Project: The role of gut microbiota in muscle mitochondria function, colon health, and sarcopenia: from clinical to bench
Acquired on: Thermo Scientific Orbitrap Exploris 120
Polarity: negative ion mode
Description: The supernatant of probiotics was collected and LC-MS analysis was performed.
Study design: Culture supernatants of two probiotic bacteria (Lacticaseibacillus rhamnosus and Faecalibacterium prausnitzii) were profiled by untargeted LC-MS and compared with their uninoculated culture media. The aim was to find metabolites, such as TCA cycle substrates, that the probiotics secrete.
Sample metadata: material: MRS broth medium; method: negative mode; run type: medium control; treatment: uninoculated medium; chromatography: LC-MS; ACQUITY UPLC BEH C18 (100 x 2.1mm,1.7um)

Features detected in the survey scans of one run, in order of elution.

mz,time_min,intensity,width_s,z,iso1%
293.2,2.53,1.2e5,6,-,-
151.1,2.53,1.2e5,6,-,-
172.0,2.55,1.6e6,5,-,-
441.2,2.55,1.2e6,4,-,-
371.2,2.55,1.1e6,4,-,-
343.1,2.55,4.7e5,3,-,-
146.0,2.55,4.2e5,3,-,-
389.2,2.55,4.1e5,17,-,-
605.3,2.55,4.1e5,3,-,-
787.4,2.55,3.5e5,3,1,55
212.1,2.55,3.0e5,5,-,-
617.3,2.55,3.0e5,5,-,-
136.1,2.55,3.0e5,3,-,-
281.2,2.55,2.3e5,25,-,-
601.4,2.55,2.3e5,3,-,-
526.3,2.55,2.0e5,5,1,41
294.1,2.55,1.3e5,6,-,-
236.1,2.55,1.2e5,5,-,-
168.1,2.55,8.7e4,8,-,-
352.1,2.56,7.7e5,4,-,-
350.2,2.56,1.9e5,5,-,-
132.0,2.56,1.1e5,3,-,-
360.1,2.57,1.1e6,7,-,-
230.1,2.57,3.9e5,11,-,-
628.4,2.57,3.9e5,2,-,-
505.2,2.57,3.7e5,5,-,-
496.2,2.57,1.4e5,3,-,-
322.1,2.58,1.5e6,5,1,10
506.3,2.58,1.0e6,10,1,31
338.2,2.58,9.2e5,9,-,-
229.1,2.58,8.8e5,6,-,-
142.1,2.58,8.6e5,5,-,-
309.1,2.58,8.3e5,7,-,-
129.0,2.58,8.1e5,7,-,-
434.2,2.58,6.2e5,4,-,-
436.2,2.58,6.0e5,5,-,-
458.3,2.58,6.0e5,3,1,41
375.2,2.58,5.4e5,9,-,-
478.2,2.58,5.3e5,4,-,-
336.2,2.58,5.2e5,5,-,-
